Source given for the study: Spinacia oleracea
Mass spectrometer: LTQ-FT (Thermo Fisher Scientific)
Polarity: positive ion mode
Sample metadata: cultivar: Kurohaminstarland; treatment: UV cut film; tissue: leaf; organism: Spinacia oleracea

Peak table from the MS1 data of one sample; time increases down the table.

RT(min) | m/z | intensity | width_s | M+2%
19.24 | 789.782 | 2.1e4 | 19 | -
19.24 | 236.184 | 2.1e4 | 43 | -
19.24 | 789.807 | 2.0e4 | 14 | -
19.24 | 521.708 | 2.0e4 | 7 | -
19.24 | 522.193 | 2.0e4 | 5 | -
19.24 | 269.801 | 2.0e4 | 7 | -
19.24 | 1049.053 | 2.0e4 | 7 | -
19.24 | 502.612 | 1.9e4 | 5 | -
19.24 | 269.803 | 1.8e4 | 16 | -
19.24 | 215.842 | 1.8e4 | 13 | -
19.24 | 425.279 | 1.8e4 | 11 | -
19.24 | 783.291 | 1.6e4 | 7 | -
19.24 | 215.843 | 1.6e4 | 7 | -
19.24 | 1043.296 | 1.5e4 | 7 | -
19.24 | 179.868 | 1.4e4 | 7 | -
19.24 | 425.273 | 1.4e4 | 22 | -
19.24 | 539.581 | 1.4e4 | 11 | -
19.24 | 1105.667 | 1.3e4 | 31 | -
19.24 | 742.868 | 1.3e4 | 9 | -
19.24 | 215.840 | 1.2e4 | 14 | -
19.24 | 269.805 | 1.2e4 | 9 | -
19.24 | 598.753 | 1.2e4 | 12 | -
19.24 | 595.297 | 1.1e4 | 7 | -
19.24 | 345.542 | 1.0e4 | 11 | -
19.24 | 1043.443 | 1.0e4 | 5 | -
19.24 | 830.332 | 9.9e3 | 5 | -
19.24 | 154.173 | 8.8e3 | 7 | -
19.24 | 1104.710 | 8.2e3 | 18 | -
19.24 | 134.902 | 8.2e3 | 14 | -
19.27 | 789.795 | 3.0e4 | 12 | -
19.27 | 751.247 | 2.7e4 | 7 | -
19.27 | 921.421 | 2.5e4 | 9 | -
19.27 | 595.098 | 2.4e4 | 7 | -
19.27 | 1382.102 | 2.4e4 | 11 | -
19.27 | 394.905 | 2.1e4 | 11 | -
19.27 | 989.039 | 2.1e4 | 7 | -
19.27 | 460.719 | 2.0e4 | 11 | -
19.27 | 813.304 | 2.0e4 | 9 | -
19.27 | 394.902 | 2.0e4 | 11 | -
19.27 | 502.601 | 1.8e4 | 16 | -
19.27 | 368.578 | 1.5e4 | 7 | -
19.27 | 368.575 | 1.4e4 | 9 | -
19.27 | 269.798 | 1.1e4 | 18 | -
19.27 | 368.569 | 1.1e4 | 14 | -
19.27 | 345.539 | 1.1e4 | 11 | -
19.27 | 325.217 | 8.4e3 | 11 | -
19.30 | 965.281 | 2.9e4 | 7 | -
19.30 | 582.277 | 2.6e4 | 7 | -
19.30 | 889.262 | 2.6e4 | 12 | -
19.33 | 540.613 | 3.1e4 | 42 | -
19.33 | 1081.732 | 3.0e4 | 7 | -
19.33 | 1082.065 | 2.2e4 | 7 | -
19.33 | 1082.399 | 2.0e4 | 7 | -
19.33 | 308.001 | 8.5e3 | 22 | -
19.36 | 833.237 | 3.0e4 | 8 | -
19.36 | 695.278 | 1.7e4 | 6 | -
19.36 | 368.563 | 8.3e3 | 31 | -
19.39 | 541.282 | 1.2e4 | 22 | -
19.39 | 309.998 | 8.0e3 | 24 | -
19.39 | 381.036 | 8.0e3 | 55 | -
19.42 | 1140.660 | 8.6e3 | 43 | -
19.45 | 1024.048 | 1.6e4 | 7 | -
19.48 | 236.184 | 1.9e4 | 13 | -
19.48 | 666.067 | 1.5e4 | 13 | -
19.48 | 521.203 | 1.4e4 | 7 | -
19.48 | 562.214 | 8.1e3 | 7 | -
19.51 | 1006.379 | 1.6e4 | 7 | -
19.51 | 1124.685 | 7.9e3 | 24 | -
19.54 | 350.117 | 2.2e4 | 39 | -
19.54 | 302.124 | 1.9e4 | 9 | -
19.54 | 614.260 | 1.7e4 | 15 | -
19.54 | 732.373 | 1.7e4 | 15 | -
19.54 | 732.470 | 1.6e4 | 7 | -
19.54 | 1139.657 | 1.4e4 | 26 | -
19.54 | 813.745 | 1.3e4 | 22 | -
19.54 | 1105.649 | 1.1e4 | 22 | -
19.54 | 968.697 | 9.8e3 | 9 | -
19.54 | 541.282 | 8.7e3 | 16 | -
19.54 | 813.522 | 8.7e3 | 18 | -
19.54 | 439.182 | 8.1e3 | 9 | -
19.57 | 714.252 | 1.6e4 | 7 | -
19.57 | 732.573 | 1.3e4 | 20 | -
19.57 | 610.645 | 1.3e4 | 11 | -
19.57 | 666.158 | 1.3e4 | 15 | -
19.57 | 1120.733 | 9.7e3 | 26 | -
19.57 | 469.354 | 9.1e3 | 18 | -
19.60 | 665.975 | 1.4e4 | 20 | -
19.60 | 425.247 | 1.2e4 | 13 | -
19.60 | 552.830 | 9.7e3 | 9 | -
19.63 | 819.221 | 1.8e4 | 7 | -
19.63 | 792.401 | 1.7e4 | 5 | -
19.63 | 566.003 | 1.7e4 | 7 | -
19.63 | 1103.705 | 1.5e4 | 364 | -
19.63 | 915.464 | 1.0e4 | 13 | -
19.63 | 249.206 | 8.4e3 | 48 | -
19.63 | 502.574 | 8.3e3 | 15 | -
19.66 | 659.668 | 3.1e4 | 7 | -
19.66 | 792.001 | 2.8e4 | 7 | -
19.66 | 1119.730 | 2.4e4 | 31 | -
19.66 | 565.859 | 2.0e4 | 7 | -
